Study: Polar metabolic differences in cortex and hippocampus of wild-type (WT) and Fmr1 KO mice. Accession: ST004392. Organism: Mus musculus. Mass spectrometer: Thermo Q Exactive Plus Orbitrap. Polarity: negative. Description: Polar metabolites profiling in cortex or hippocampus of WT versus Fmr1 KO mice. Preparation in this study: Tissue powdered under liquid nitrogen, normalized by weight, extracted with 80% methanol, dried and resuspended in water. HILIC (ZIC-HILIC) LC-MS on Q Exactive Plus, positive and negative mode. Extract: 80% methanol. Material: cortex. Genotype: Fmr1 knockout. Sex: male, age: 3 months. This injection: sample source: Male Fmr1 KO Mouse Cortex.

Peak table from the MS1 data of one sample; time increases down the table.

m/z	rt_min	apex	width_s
124.050	16.05	7.8e4	10
95.024	16.05	7.7e4	10
93.008	16.05	7.4e4	10
125.035	16.05	7.3e4	9
173.046	16.05	7.2e4	9
186.078	16.05	7.1e4	10
187.062	16.05	6.6e4	10
172.062	16.05	6.5e4	7
164.046	16.05	6.5e4	10
133.040	16.05	6.3e4	10
130.050	16.05	6.3e4	7
145.061	16.05	5.9e4	7
214.073	16.05	5.9e4	7
99.019	16.05	5.9e4	10
177.077	16.05	5.7e4	10
166.061	16.05	5.4e4	6
135.055	16.05	5.4e4	9
144.056	16.05	5.2e4	16
113.034	16.05	5.0e4	13
138.066	16.05	5.0e4	10
114.018	16.05	4.8e4	9
178.061	16.05	4.7e4	9
132.029	16.05	4.5e4	7
184.062	16.05	4.4e4	9
190.073	16.05	4.4e4	10
97.039	16.05	4.3e4	23
146.071	16.05	4.3e4	22
198.078	16.05	4.1e4	15
158.046	16.05	4.0e4	9
120.019	16.05	4.0e4	7
201.077	16.05	3.8e4	15
154.061	16.05	3.7e4	31
147.029	16.05	3.7e4	23
111.055	16.05	3.7e4	9
127.050	16.05	3.6e4	18
108.055	16.05	3.4e4	10
151.050	16.05	3.4e4	15
143.107	16.07	2.6e5	19
88.039	16.07	2.4e5	38
78.958	16.07	1.9e5	18
135.030	16.07	7.9e4	6
116.958	16.07	7.1e4	6
133.013	16.07	7.0e4	6
179.056	16.07	6.7e4	7
131.035	16.10	1.2e5	7
228.089	16.10	3.4e4	8
161.082	16.10	3.3e4	9
117.927	16.24	2.3e5	13
131.035	16.29	4.7e4	10
148.952	16.29	3.3e4	9
149.046	16.29	3.3e4	6
93.008	16.29	3.2e4	9
121.028	16.34	2.8e5	16
94.992	16.41	2.9e5	6
